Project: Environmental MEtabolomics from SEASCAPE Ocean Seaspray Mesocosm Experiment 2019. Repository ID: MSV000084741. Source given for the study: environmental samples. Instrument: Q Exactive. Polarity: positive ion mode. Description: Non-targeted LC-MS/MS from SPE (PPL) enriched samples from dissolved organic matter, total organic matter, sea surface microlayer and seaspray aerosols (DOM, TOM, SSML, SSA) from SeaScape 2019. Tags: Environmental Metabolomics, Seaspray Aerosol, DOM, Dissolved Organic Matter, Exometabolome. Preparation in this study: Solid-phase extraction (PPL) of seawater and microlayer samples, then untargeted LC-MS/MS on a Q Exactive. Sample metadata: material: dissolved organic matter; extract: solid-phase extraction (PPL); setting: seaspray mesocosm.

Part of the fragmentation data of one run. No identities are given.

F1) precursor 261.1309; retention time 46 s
260.1650 [1]; 261.1310 [100]; 261.1626 [6]; 261.1982 [4]

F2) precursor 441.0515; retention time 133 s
198.0745 [3]; 213.0855 [3]; 217.0945 [3]; 223.1077 [6];
226.0695 [6]; 227.1026 [6]; 237.0853 [3]; 240.0847 [3];
241.1187 [5]; 251.1012 [3]; 253.1196 [6]; 255.1337 [4];
258.0973 [7]; 265.1174 [3]; 267.1332 [6]; 271.0921 [8];
283.1288 [100]; 285.1444 [59]; 297.1457 [5]; 299.1233 [11];
313.1392 [17]; 441.0513 [34]

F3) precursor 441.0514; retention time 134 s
168.0654 [3]; 211.0711 [3]; 217.0951 [3]; 223.1075 [7];
226.0713 [5]; 227.1032 [6]; 237.0872 [3]; 237.1232 [3];
239.1008 [3]; 240.0870 [3]; 241.1181 [4]; 253.1181 [6];
258.0975 [6]; 265.1177 [4]; 267.1336 [4]; 271.0929 [5];
283.1289 [100]; 285.1447 [55]; 297.1450 [5]; 299.1239 [9];
313.1396 [16]; 441.0520 [31]

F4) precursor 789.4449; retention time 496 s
789.4449 [100]

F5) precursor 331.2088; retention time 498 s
229.1824 [2]; 331.2095 [100]

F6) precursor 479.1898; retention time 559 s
96.0802 [49]; 109.0642 [46]; 111.0801 [48]; 114.0906 [60];
135.0798 [59]; 184.1323 [84]; 213.1944 [55]; 295.1339 [47];
299.1275 [49]; 365.3009 [100]; 429.3089 [70]; 447.3186 [98]

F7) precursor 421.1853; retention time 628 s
107.0847 [17]; 159.0794 [13]; 163.0742 [14]; 203.1047 [13];
213.0904 [15]; 217.0844 [16]; 238.9989 [22]; 243.1007 [14];
255.1364 [22]; 257.1141 [13]; 283.1317 [17]; 287.1255 [13];
297.1469 [21]; 323.0191 [18]; 325.1422 [16]; 343.1539 [20];
347.1491 [17]; 361.1666 [14]; 389.1164 [14]; 403.1204 [16];
403.1738 [15]; 421.1809 [100]

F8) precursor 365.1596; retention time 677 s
107.0849 [17]; 119.0848 [14]; 123.0796 [14]; 157.1003 [16];
187.0745 [15]; 213.1271 [14]; 217.1217 [15]; 227.1059 [16];
241.1216 [17]; 245.1161 [20]; 255.0998 [15]; 259.1321 [14];
269.1160 [16]; 273.1112 [16]; 273.1484 [20]; 287.1272 [26];
291.1216 [19]; 305.1403 [27]; 319.1558 [14]; 332.2224 [42];
333.2258 [33]; 365.1557 [100]

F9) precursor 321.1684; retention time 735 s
145.1003 [10]; 146.9811 [10]; 159.1158 [10]; 161.0948 [11];
173.0961 [14]; 187.1108 [13]; 201.0913 [17]; 201.1269 [13];
215.1418 [11]; 219.0999 [11]; 229.0839 [10]; 229.1213 [16];
233.1165 [14]; 243.0997 [15]; 243.1377 [16]; 247.1310 [12];
257.1543 [13]; 261.1080 [16]; 261.1461 [19]; 289.1411 [10];
303.1582 [13]; 321.1657 [100]

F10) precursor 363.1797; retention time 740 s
161.0945 [18]; 173.0951 [17]; 215.1044 [20]; 225.1255 [22];
229.1204 [21]; 239.1405 [18]; 243.1019 [25]; 243.1367 [30];
257.1150 [18]; 257.1519 [22]; 267.1356 [20]; 271.1306 [23];
271.1661 [17]; 285.1100 [18]; 285.1471 [31]; 299.1620 [22];
303.1206 [17]; 303.1576 [26]; 317.1732 [30]; 331.1510 [20];
345.1671 [28]; 363.1768 [100]

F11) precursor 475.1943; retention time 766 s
107.0857 [21]; 109.1005 [22]; 119.0850 [20]; 135.0802 [19];
143.0849 [18]; 161.0957 [19]; 173.0958 [21]; 187.1113 [20];
189.1268 [22]; 201.0912 [22]; 214.1582 [19]; 229.1821 [32];
279.1727 [19]; 309.1482 [24]; 343.2102 [52]; 352.2032 [23];
370.2129 [22]; 371.2178 [38]; 403.2293 [35]; 475.1893 [100]

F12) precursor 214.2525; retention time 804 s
88.0756 [1]; 214.2529 [100]
